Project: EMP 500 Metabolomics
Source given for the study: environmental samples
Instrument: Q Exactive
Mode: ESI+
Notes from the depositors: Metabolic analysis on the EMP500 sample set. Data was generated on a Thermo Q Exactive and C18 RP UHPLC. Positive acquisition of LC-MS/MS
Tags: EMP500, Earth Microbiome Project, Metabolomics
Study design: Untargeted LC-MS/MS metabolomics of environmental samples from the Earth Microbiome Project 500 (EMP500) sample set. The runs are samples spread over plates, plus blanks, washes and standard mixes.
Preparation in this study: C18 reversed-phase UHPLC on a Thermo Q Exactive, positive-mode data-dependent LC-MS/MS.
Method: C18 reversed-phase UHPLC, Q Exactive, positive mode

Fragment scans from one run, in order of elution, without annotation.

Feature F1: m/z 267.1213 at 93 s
m/z = 89.0600 99.0442 131.0857 175.0755 203.0712 203.1062 205.0867 209.1171 249.1099 267.1211
height = 13.7 14.3 13.1 16.0 13.7 15.0 13.0 18.3 15.8 100.0

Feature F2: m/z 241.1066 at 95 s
m/z = 99.0442 121.0648 135.0805 142.0435 149.0600 177.0915 181.0861 217.0386 223.0963 241.1052
height = 27.7 32.0 31.7 27.8 35.0 37.1 27.3 36.8 40.7 100.0

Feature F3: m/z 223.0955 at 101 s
m/z = 73.0287 95.0492 123.0805 135.0806 163.0755 177.0548 177.0909 205.0498 205.0859 223.0949
height = 36.5 32.2 36.6 31.8 40.6 47.7 41.7 33.6 42.7 100.0

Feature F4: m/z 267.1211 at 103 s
m/z = 99.0440 149.0964 189.1275 191.1070 209.1173 231.1377 249.0757 249.1119 249.1483 267.1204
height = 30.5 18.7 18.1 23.7 33.3 23.1 19.5 17.8 35.8 100.0

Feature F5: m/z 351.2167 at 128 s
m/z = 81.0700 85.0649 99.0441 107.0856 119.0855 120.0809 255.1744 333.1688 333.2067 351.2168
height = 64.3 75.9 81.7 72.9 64.0 93.7 83.1 100.0 81.5 73.5

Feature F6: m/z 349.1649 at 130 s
m/z = 99.0441 137.0599 153.0547 161.0959 203.1434 285.1845 313.1793 331.1535 331.1906 349.1633
height = 27.8 31.3 27.3 30.1 38.1 33.6 30.9 42.7 58.6 100.0

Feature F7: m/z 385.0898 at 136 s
m/z = 89.0598 95.0491 99.0441 107.0856 137.0597 161.0601 175.0755 189.0915 285.1843 385.0894
height = 25.3 23.6 25.0 21.9 38.1 24.5 20.6 22.6 22.1 100.0

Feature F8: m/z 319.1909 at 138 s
m/z = 81.0701 85.0650 86.0967 99.0442 107.0856 119.0857 241.1591 273.1487 301.1795 319.1911
height = 42.2 69.0 47.9 55.9 42.9 38.7 65.3 38.0 72.4 100.0

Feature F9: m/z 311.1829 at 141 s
m/z = 81.0701 93.0700 99.0441 107.0856 109.0651 119.0857 137.0598 247.1319 293.1385 311.1830
height = 17.1 14.7 18.3 15.8 15.3 14.4 21.4 16.6 17.0 100.0

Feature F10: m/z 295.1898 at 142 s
m/z = 93.0700 95.0856 99.0442 107.0856 119.0857 123.0806 135.0806 137.0962 153.0913 159.1172
height = 71.8 96.0 83.5 76.7 90.3 72.4 97.4 74.6 90.0 100.0

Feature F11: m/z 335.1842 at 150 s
m/z = 81.0701 85.0649 95.0856 107.0855 145.1013 271.1692 299.1632 317.1742 317.2110 335.1833
height = 12.1 11.6 14.8 13.7 11.6 17.1 11.2 20.8 15.6 100.0

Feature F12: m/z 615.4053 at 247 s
m/z = 81.0701 95.0856 107.0855 109.1013 121.1013 133.1012 171.1170 251.1810 253.1952 317.2114
height = 70.8 90.5 87.3 90.1 66.1 88.1 70.1 72.4 87.2 100.0
